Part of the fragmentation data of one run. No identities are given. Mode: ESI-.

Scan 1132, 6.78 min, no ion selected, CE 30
mz,intensity
129.02,100
85.03,92
59.01,65
103.04,43
101.03,38
147.03,38
194.08,38
115.00,29
184.99,27
133.01,25
162.84,25
217.00,22
71.01,22
141.02,20
160.84,18
100.94,17
169.01,16
108.90,13
150.99,13
123.04,11
156.99,11
73.00,9
102.03,9
112.04,9
118.93,9
125.88,9
130.02,9
154.99,9
173.01,9
258.92,9
72.94,7
102.96,7
114.02,7
116.98,7
117.93,7
132.94,7

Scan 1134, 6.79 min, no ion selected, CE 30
mz,intensity
129.02,100
59.02,50
147.02,48
101.02,43
85.03,39
103.03,26
160.84,26
108.90,20
100.93,20
115.01,18
216.99,18
72.99,17
112.04,17
133.01,17
194.08,17
92.93,15
71.01,13
156.99,13
169.02,13
195.09,13
116.93,11
141.02,11
149.04,11
164.84,11
166.98,11
184.99,11
96.97,9
162.84,9
123.04,8
70.95,7
86.04,7
94.92,7
102.96,7
110.90,7
119.03,7
130.94,7

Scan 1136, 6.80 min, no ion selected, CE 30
mz,intensity
129.02,100
101.03,45
160.85,38
85.03,34
100.93,33
147.02,33
71.01,30
115.01,28
59.02,26
194.08,23
162.84,22
103.04,18
169.98,17
133.01,15
184.99,14
156.98,13
164.84,13
198.94,13
217.00,13
169.01,13
110.90,11
116.97,11
142.98,9
72.94,9
94.92,9
112.03,9
116.93,9
127.00,9
141.02,9
244.94,9
174.98,8
70.02,7
87.05,6
92.93,6
108.90,6
114.02,6

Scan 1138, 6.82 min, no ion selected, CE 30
mz,intensity
59.01,100
160.84,98
162.84,78
129.02,77
85.03,66
101.02,45
100.94,37
184.99,37
133.01,33
156.99,33
71.01,29
92.93,29
141.01,29
194.08,29
103.04,25
130.03,21
115.00,20
116.93,20
147.03,20
166.97,20
217.02,20
94.93,19
116.97,19
70.03,16
87.01,16
99.93,16
118.93,16
127.00,16
142.97,16
175.00,16
86.03,12
114.00,12
123.04,12
169.01,12
173.01,12
218.00,12

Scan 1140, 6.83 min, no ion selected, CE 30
mz,intensity
59.02,100
162.84,58
129.02,49
115.00,48
100.93,46
141.02,35
147.03,35
160.84,31
217.00,28
101.02,27
116.92,27
116.98,27
133.01,27
156.99,26
108.90,23
114.02,20
70.03,19
85.03,19
188.00,19
71.02,15
92.93,15
102.95,15
110.89,15
123.05,15
194.09,15
118.93,15
72.93,12
99.93,12
130.95,12
134.89,12
164.83,12
170.97,12
178.93,12
199.94,12
244.95,12
378.94,12

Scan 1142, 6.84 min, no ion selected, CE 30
mz,intensity
59.02,100
160.85,95
162.84,83
100.94,55
115.01,41
108.90,38
129.02,36
217.00,36
116.93,32
141.01,32
156.99,32
71.01,28
94.93,24
99.93,24
85.03,20
116.97,20
118.92,20
127.00,20
169.02,20
194.08,20
110.89,19
190.95,17
87.05,16
92.93,16
103.04,16
174.99,16
181.07,16
202.97,16
87.02,12
101.93,12
111.00,12
132.94,12
152.95,12
184.99,12
244.90,12
147.01,8

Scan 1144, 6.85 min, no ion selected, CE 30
mz,intensity
160.85,100
59.01,83
129.01,67
141.01,67
108.90,52
92.93,50
115.01,48
162.84,42
71.01,39
101.02,39
100.93,35
70.03,34
194.08,33
217.00,33
133.01,29
181.07,28
94.92,22
96.96,22
110.91,22
112.04,22
116.92,22
123.05,22
147.03,22
156.98,22
188.97,22
73.00,17
99.92,17
104.96,17
114.02,17
116.97,17
125.87,17
126.99,17
142.93,17
152.96,17
157.98,17
160.94,17

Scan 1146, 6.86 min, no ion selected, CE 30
mz,intensity
59.02,100
160.84,42
162.84,41
115.00,35
100.94,32
141.02,32
116.93,31
92.93,28
217.00,26
99.93,23
108.90,23
133.01,23
129.02,20
71.02,19
94.92,19
85.03,16
101.01,16
102.95,16
114.01,16
149.04,16
164.83,16
110.90,13
123.05,13
127.00,13
134.94,13
156.99,13
198.93,13
101.93,10
132.94,10
175.00,10
194.08,10
195.82,10
70.03,6
112.04,6
118.96,6
131.94,6

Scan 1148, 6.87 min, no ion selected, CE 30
mz,intensity
59.02,100
160.84,59
162.84,37
116.97,30
346.07,30
133.01,27
71.01,26
141.02,22
115.00,21
156.99,21
100.93,19
70.04,19
114.00,19
129.02,19
116.92,18
92.92,15
99.05,15
102.96,15
110.91,15
112.04,15
123.05,15
127.00,15
194.08,15
198.93,15
216.99,15
314.87,15
87.05,13
78.96,11
94.93,11
96.97,11
101.02,11
108.91,11
114.03,11
118.93,11
150.06,11
172.83,11

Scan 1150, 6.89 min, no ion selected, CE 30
mz,intensity
346.06,100
78.96,72
96.97,41
59.01,35
347.06,15
100.93,12
134.05,12
156.98,12
162.84,12
116.96,10
141.02,10
114.03,9
192.97,9
210.99,9
115.00,9
70.95,9
71.01,9
101.02,8
70.03,7
92.93,7
99.92,7
150.98,7
110.90,6
99.04,6
108.91,6
160.84,6
164.82,6
174.98,6
102.95,5
101.93,4
112.03,4
129.02,4
133.01,4
134.90,4
166.98,4
173.01,4

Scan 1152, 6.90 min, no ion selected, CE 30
mz,intensity
346.06,100
78.96,74
96.97,41
134.05,20
347.06,13
59.01,10
211.00,5
693.12,5
150.98,5
731.08,4

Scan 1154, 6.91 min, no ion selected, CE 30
mz,intensity
346.06,100
78.96,47
96.97,24
134.05,16
347.06,12
211.00,6
693.12,6
150.98,6
731.07,6

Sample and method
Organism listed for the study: Drosophila melanogaster
Acquired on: Waters Xevo QTofMS
Sample: sex: male; genotype: wild-type; straine: w1118
Data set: Metabolomic analysis of lipt2 mutants in drosophila melanogaster
Repository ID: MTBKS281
